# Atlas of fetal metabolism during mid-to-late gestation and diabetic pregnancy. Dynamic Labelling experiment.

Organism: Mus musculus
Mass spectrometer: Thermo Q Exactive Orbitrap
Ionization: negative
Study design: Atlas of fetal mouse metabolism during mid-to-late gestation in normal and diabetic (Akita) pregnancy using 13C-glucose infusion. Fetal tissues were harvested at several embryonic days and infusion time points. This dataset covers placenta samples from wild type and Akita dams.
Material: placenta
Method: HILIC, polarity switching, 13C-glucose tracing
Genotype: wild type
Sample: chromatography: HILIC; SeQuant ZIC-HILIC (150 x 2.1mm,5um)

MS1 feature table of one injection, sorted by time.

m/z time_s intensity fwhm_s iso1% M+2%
392.8882 16 7.1e3 27 - -
368.8822 23 8.1e3 54 - -
197.0807 23 8.1e3 67 - -
162.0659 23 7.0e3 37 - -
290.0283 26 4.4e4 87 - -
167.0523 26 2.8e4 17 - -
211.9516 26 9.0e3 64 - -
260.9279 26 8.0e3 74 - -
296.9068 26 6.8e3 24 - -
210.0795 30 2.5e4 87 - -
236.1236 30 7.0e3 70 - -
298.1553 30 6.7e3 24 - -
312.9132 33 1.1e5 87 - -
325.1550 33 8.8e3 30 - -
313.1637 33 7.4e3 27 - -
202.9514 33 6.4e3 40 - -
907.8014 33 6.1e3 30 - -
285.2698 33 5.9e3 30 - -
402.8705 36 9.9e3 70 - -
278.9274 36 6.5e3 20 - -
484.9486 36 6.4e3 23 - -
183.1377 36 6.4e3 33 - -
590.9122 36 6.1e3 23 - -
418.9771 39 8.4e3 47 - -
559.8119 39 8.2e3 43 - -
259.1056 39 6.9e3 30 - -
111.0549 39 6.6e3 40 - -
154.0495 39 6.5e3 40 - -
130.0940 39 6.1e3 70 - -
567.0243 43 7.8e3 17 - -
474.8458 46 7.7e3 50 - -
421.0178 50 8.0e3 67 - -
140.9847 50 7.4e3 33 - -
315.0539 50 6.1e3 27 - -
167.0525 53 2.8e4 57 - -
121.0644 53 6.0e3 40 - -
335.8823 63 1.3e4 40 - -
133.9221 63 7.0e3 63 - -
394.8498 66 2.0e4 43 - -
581.8960 66 9.3e3 34 - -
